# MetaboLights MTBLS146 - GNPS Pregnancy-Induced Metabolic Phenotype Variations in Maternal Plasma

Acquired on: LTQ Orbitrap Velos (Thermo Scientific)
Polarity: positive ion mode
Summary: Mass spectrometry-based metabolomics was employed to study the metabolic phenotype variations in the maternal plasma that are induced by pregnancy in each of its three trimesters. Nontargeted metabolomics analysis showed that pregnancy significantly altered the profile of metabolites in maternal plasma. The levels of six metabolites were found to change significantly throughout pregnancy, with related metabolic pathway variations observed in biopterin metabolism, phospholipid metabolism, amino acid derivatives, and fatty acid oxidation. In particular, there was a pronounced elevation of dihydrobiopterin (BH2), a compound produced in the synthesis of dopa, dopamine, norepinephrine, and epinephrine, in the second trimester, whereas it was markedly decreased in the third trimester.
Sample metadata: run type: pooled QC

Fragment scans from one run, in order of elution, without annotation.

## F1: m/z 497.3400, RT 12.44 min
# above 25% of base peak
184.0808, 479.3761
# 5-25%
185.0816

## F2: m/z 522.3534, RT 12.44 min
# above 25% of base peak
504.4073, 505.0917

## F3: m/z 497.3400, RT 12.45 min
# above 25% of base peak
184.0971, 478.5556, 479.3571

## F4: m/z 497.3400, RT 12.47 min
# above 25% of base peak
184.0513, 478.3657, 479.3168
# 5-25%
185.0213

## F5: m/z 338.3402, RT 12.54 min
# above 25% of base peak
107.1376, 111.1448, 123.1670, 125.1585, 128.1447, 135.1461, 137.1730, 149.1588, 150.1433, 153.1699, 156.1667, 163.1546, 164.1709, 165.2138, 167.1955, 170.2070, 177.1528, 184.2094, 191.1729, 192.1919, 193.1726, 198.1697, 205.1923, 212.2267, 220.2809, 226.2836, 233.2448, 237.2764, 254.2997, 255.2995, 279.0923, 295.0509, 297.2791, 311.0699
# 5-25%
207.2224, 238.2839

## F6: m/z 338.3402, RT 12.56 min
# above 25% of base peak
109.1176, 121.1389, 123.1346, 125.1505, 128.1589, 135.1559, 137.1440, 139.1521, 149.1558, 151.1521, 156.1362, 163.1458, 164.1804, 167.2138, 170.1760, 177.1696, 184.1892, 191.1361, 193.1669, 198.2026, 205.2120, 212.1951, 219.2671, 226.2283, 237.2447, 240.2836, 247.2802, 269.3227, 279.1175, 283.3060, 295.0882, 311.0204
# 5-25%
199.1841, 207.2324, 209.2474, 265.2911

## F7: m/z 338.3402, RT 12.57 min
# above 25% of base peak
111.1327, 123.1416, 125.1142, 135.1483, 139.1624, 142.1557, 149.1568, 156.1284, 163.1748, 177.1798, 198.2037, 199.2495, 205.2530, 209.2260, 212.2533, 213.2096, 219.2351, 240.2802, 255.3171, 269.3012, 279.1465, 283.3446, 295.1483, 311.1005
# 5-25%
114.1523, 164.1501, 167.1581, 178.1931, 181.1696, 185.1571, 206.2200, 207.2333, 223.2477, 297.1967

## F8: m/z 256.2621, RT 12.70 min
# above 25% of base peak
88.1059, 102.1238, 116.1226
# 5-25%
74.0726, 83.0689, 85.1089, 95.1290, 97.1279, 130.1211, 158.1778, 172.2099, 186.1318, 200.1855, 214.2020
# below 5%
81.0989

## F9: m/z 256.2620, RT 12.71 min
# above 25% of base peak
88.1078, 102.1309, 116.0999
# 5-25%
83.1075, 95.1290, 97.1086, 100.1112, 130.1437, 135.1451, 144.1707, 172.1821, 186.1388, 200.1715, 214.2477
# below 5%
93.0595, 109.1328, 111.1363, 114.1344

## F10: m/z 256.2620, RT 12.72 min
# above 25% of base peak
88.1165, 116.1325
# 5-25%
83.1148, 95.1299, 97.1206, 100.1353, 130.1494, 144.1564, 158.1507, 172.1976, 186.2032, 200.1968
# below 5%
81.0724, 107.1392, 111.1397, 121.1086, 135.1039, 149.1611

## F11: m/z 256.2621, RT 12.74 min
# above 25% of base peak
130.1434, 135.1636, 158.1974, 172.2026, 186.1797, 200.2531
# 5-25%
93.1171, 114.1563, 125.1674, 128.1671, 149.1894, 153.1894, 226.2573, 226.9959, 228.2308
# below 5%
241.2543

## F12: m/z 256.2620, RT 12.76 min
# above 25% of base peak
88.0702, 102.1234, 116.1205
# 5-25%
83.1005, 95.1307, 97.0878, 100.1296, 111.1282, 114.0936, 121.1170, 130.1319, 144.1385, 158.1534, 186.1229, 200.2454, 214.2005
# below 5%
74.0349, 81.0528, 107.1461

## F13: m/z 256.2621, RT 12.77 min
# above 25% of base peak
88.0804, 102.1417, 116.1429
# 5-25%
85.1097, 100.0882, 109.1255, 130.1129, 135.1134, 144.1167, 158.1138, 172.1558, 186.2058
# below 5%
111.0609, 121.1339

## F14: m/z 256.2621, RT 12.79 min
# above 25% of base peak
88.0956, 102.1067, 116.1438
# 5-25%
83.0764, 100.0856, 121.0960, 130.1728, 144.1493, 158.1621, 172.2076, 186.1702
# below 5%
93.0865

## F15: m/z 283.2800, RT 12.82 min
# above 25% of base peak
247.2947, 248.3026, 266.3154
# 5-25%
135.1617, 149.1811, 150.1461, 163.1533, 164.1982
# below 5%
109.1484, 123.1161, 136.1595, 137.1540, 142.1452, 178.1497, 192.1783, 227.2895

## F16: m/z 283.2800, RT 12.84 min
# above 25% of base peak
248.2983, 265.3311
# 5-25%
95.1069, 111.1353, 128.1642, 149.1189, 150.1888, 163.1682, 164.1989, 177.1588
# below 5%
136.1588, 142.1803, 156.1624, 184.2039, 185.2105, 192.2262, 224.2758

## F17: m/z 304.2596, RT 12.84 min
# above 25% of base peak
202.2037, 203.2437, 204.2289, 219.2751, 228.9312, 243.1797, 260.2986, 261.2921, 272.0493, 273.1881, 274.0344, 276.2390, 285.2839, 286.2612, 295.3052, 302.3399
# 5-25%
133.1625, 147.0630, 151.1377, 159.2005, 160.1574, 187.1602, 192.1578, 205.1750, 207.0034, 218.2531, 232.2924, 242.2303, 245.2129, 255.2726, 271.1389, 275.0806, 277.0775, 282.0931, 287.2949, 288.3353

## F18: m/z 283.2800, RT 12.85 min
# above 25% of base peak
247.3070, 248.2709, 265.3125, 266.2842
# 5-25%
97.1238, 111.1268, 135.1525, 149.1421, 150.1285, 163.1466, 164.1532, 192.1559
# below 5%
109.1186, 114.0929, 123.1350, 128.1023, 142.1609, 177.1580, 178.1269, 213.1954

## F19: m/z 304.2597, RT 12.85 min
# above 25% of base peak
148.1794, 151.1726, 191.2146, 204.2160, 206.2433, 207.2104, 218.2629, 220.0597, 229.0627, 233.2863, 243.1278, 245.2403, 247.2423, 248.2953, 259.2451, 261.1407, 272.2438, 273.2957, 287.9877, 300.3080, 302.3296
# 5-25%
96.1136, 107.0136, 109.1056, 177.1971, 192.2403, 237.1656, 241.9926, 277.1812, 287.2521

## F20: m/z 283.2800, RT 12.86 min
# above 25% of base peak
248.2749
# 5-25%
109.1497, 135.1791, 136.1704, 142.1343, 149.1829, 150.1635, 163.1683, 178.1762, 192.2405, 213.2319, 247.3014
# below 5%
128.1166, 170.1559, 177.1771, 199.2562

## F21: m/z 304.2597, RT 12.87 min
# above 25% of base peak
153.1651, 176.0050, 202.0759, 203.2199, 205.1657, 229.0027, 232.1268, 243.1900, 245.0613, 246.3073, 247.2237, 248.2932, 261.3218, 271.1314, 272.1822, 273.1833, 275.2712, 276.2438, 283.2397, 286.9261, 300.3074, 302.3564
# 5-25%
121.1622, 124.1231, 138.0281, 149.0420, 175.2095, 179.2104, 184.1477, 189.1746, 190.1813, 201.1237, 206.0592, 207.1671, 221.2779, 234.2433

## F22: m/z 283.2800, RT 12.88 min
# above 25% of base peak
266.3274
# 5-25%
135.1349, 150.1888, 163.1325, 164.1836, 177.1936
# below 5%
109.1401, 111.1466, 136.1777, 149.1453, 178.2107

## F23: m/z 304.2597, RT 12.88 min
# above 25% of base peak
161.1316, 163.1943, 175.1423, 189.2101, 192.2043, 199.2472, 202.2457, 204.2298, 205.2361, 206.1773, 207.1797, 209.0619, 211.2161, 219.2662, 220.2715, 221.2350, 222.1240, 229.0814, 234.2807, 242.8404, 245.0235, 247.2330, 248.2574, 258.1916, 259.2682, 260.2243, 261.2666, 262.2921, 271.1687, 272.3265, 273.2867, 275.1229, 285.3154, 286.2745, 300.3615, 301.3469

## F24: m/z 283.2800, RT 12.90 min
# above 25% of base peak
122.1607, 135.1611, 139.1434, 149.1401, 150.1842, 156.1987, 157.1827, 163.1853, 164.1841, 165.1778, 166.1735, 167.1780, 168.1600, 170.1200, 178.2059, 185.2394, 191.1806, 192.2474, 199.2344, 213.2097, 224.2864

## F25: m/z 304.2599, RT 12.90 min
# above 25% of base peak
219.1466, 229.1172, 231.2195, 234.2308, 246.2824, 247.2380, 259.2958, 260.2363, 261.3121, 300.2382
# 5-25%
147.1432, 149.1898, 159.2052, 161.2109, 163.1115, 165.2092, 175.1925, 179.1805, 191.1461, 201.1885, 202.0044, 221.1542, 225.2366, 235.2379, 243.0697, 253.2641, 263.2994, 272.3206, 274.2694, 275.2651, 285.3486, 289.2599, 299.3420

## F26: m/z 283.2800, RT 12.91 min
# above 25% of base peak
248.2491, 266.3022
# 5-25%
150.1529, 164.1690, 247.2668, 265.3002
# below 5%
95.1178, 135.1523, 149.1402, 163.2015

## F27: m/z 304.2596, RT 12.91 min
# above 25% of base peak
161.1790, 191.0697, 193.1067, 202.2494, 203.0819, 205.2071, 207.0973, 219.1620, 229.0989, 231.1948, 233.2896, 234.1273, 246.2100, 247.2019, 248.2244, 249.1586, 258.3247, 260.3177, 261.2846, 273.2791, 301.2743, 304.2564
# 5-25%
121.1327, 151.1228, 157.1493, 163.1344, 164.1539, 165.1773, 179.1575, 206.2052, 220.2596, 257.2525, 272.1782, 285.1529, 288.3130, 299.3074

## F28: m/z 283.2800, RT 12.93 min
# above 25% of base peak
112.1439, 122.1577, 135.1684, 136.1564, 137.1658, 138.1846, 149.1860, 150.1809, 152.1836, 153.1755, 154.1462, 156.1956, 157.1584, 163.1585, 164.1769, 170.2000, 177.2172, 178.1808, 181.2189, 182.2156, 184.1938, 185.2146, 191.1302, 192.2234, 196.1799, 213.2187, 227.2132

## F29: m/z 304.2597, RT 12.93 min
# above 25% of base peak
175.1472, 205.2039, 229.1313, 231.2799, 233.2490, 245.2537, 247.2302, 259.2301, 261.3217, 299.3651, 300.3530
# 5-25%
151.1601, 163.1371, 177.1748, 179.1376, 189.2028, 191.1647, 193.1949, 201.2162, 202.2266, 206.1864, 213.1267, 215.2518, 220.1192, 235.2017, 243.0315, 253.3188, 255.2799, 272.2632, 273.2890, 274.1613, 275.1931, 277.3092, 286.3022, 287.3470, 301.3582

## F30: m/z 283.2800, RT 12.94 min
# above 25% of base peak
248.2698, 266.3143
# 5-25%
135.1431, 149.1698, 150.1475, 164.1554, 265.3163
# below 5%
97.1345, 192.1982

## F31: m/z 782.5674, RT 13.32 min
# above 25% of base peak
598.5528, 599.5580, 722.5936, 723.5599, 724.5811
# 5-25%
478.3849, 496.3604, 526.3372, 527.3087, 544.3519, 577.5401, 597.5339, 600.5743
# below 5%
497.3708

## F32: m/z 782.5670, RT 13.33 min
# above 25% of base peak
598.5060, 599.5070, 722.5217, 723.5993
# 5-25%
478.3870, 496.3765, 526.2878, 597.5387, 721.6706
# below 5%
577.5370

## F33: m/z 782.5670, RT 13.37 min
# above 25% of base peak
598.5995, 599.6167, 600.6144, 723.6378, 724.6241
# 5-25%
478.4419, 496.4367, 497.4230, 526.3695, 527.3776, 577.6042, 597.6107, 601.5924, 722.7081, 725.6310
# below 5%
479.4246, 544.4305

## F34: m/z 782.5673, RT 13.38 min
# above 25% of base peak
598.5455, 599.5356, 722.5937, 723.5793, 724.5452
# 5-25%
478.3586, 496.3529, 497.3745, 526.3267, 527.3442, 577.5235, 597.5697, 600.5093

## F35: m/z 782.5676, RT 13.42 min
# above 25% of base peak
599.4888, 723.5417
# 5-25%
598.5659, 722.5592
# below 5%
597.4490

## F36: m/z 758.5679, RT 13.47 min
# above 25% of base peak
478.3708, 496.3497, 497.3500, 502.3471
# 5-25%
479.3497, 503.3339, 504.3077, 520.3179, 521.2959, 575.5248, 576.5259
# below 5%
498.3541

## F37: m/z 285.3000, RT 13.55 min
# above 25% of base peak
88.1174, 102.1245, 130.1480, 186.2084, 200.2072
# 5-25%
114.1243, 121.1424, 135.1678, 144.1818, 149.1623, 158.1765, 172.1987, 214.2344
# below 5%
125.1310, 163.1934, 239.1569

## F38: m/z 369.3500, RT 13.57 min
# above 25% of base peak
135.1560, 147.1444, 149.1711, 161.1494, 175.1809, 189.1802, 203.1759, 215.1892, 217.2162, 219.2270, 229.2409, 233.2742, 243.2538, 247.2808, 257.2849, 259.3160, 273.3313, 337.2625
# 5-25%
119.1127, 121.1502, 123.1295, 159.1702, 163.1596, 165.1686, 177.1502, 179.1994, 187.1277, 191.1850, 201.1839, 205.1895, 245.2794, 261.2974, 271.3189, 285.3477, 299.3702, 351.3161

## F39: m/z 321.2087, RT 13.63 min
# above 25% of base peak
95.0563, 105.0276, 107.0577, 109.0611, 111.0690, 119.0585, 121.0516, 123.0728, 125.0024, 133.0310, 135.0828, 137.0989, 146.9956, 149.0907, 151.0734, 163.0802, 165.1181, 168.0872, 177.1420, 179.0910, 191.1075, 193.1239, 205.2174, 217.1495, 219.1820, 222.1186, 223.1379, 245.2727, 271.3062, 289.1413, 303.2756, 319.2901
# 5-25%
175.0702, 189.0839, 209.1230, 277.3275

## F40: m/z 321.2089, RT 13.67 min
# above 25% of base peak
95.0894, 105.0697, 107.0843, 109.0888, 111.1519, 119.0854, 121.0909, 123.1107, 133.0866, 135.0830, 137.0797, 149.1460, 151.1413, 177.1519, 179.1268, 191.1225, 193.1336, 205.2104, 217.1860, 219.1674, 223.1707, 245.2381, 271.2856, 277.2585, 289.2043, 303.3470, 319.3142
# 5-25%
147.1024, 163.1451, 165.2044, 168.0759, 175.2178, 189.0895, 203.1132, 247.2538, 273.2964
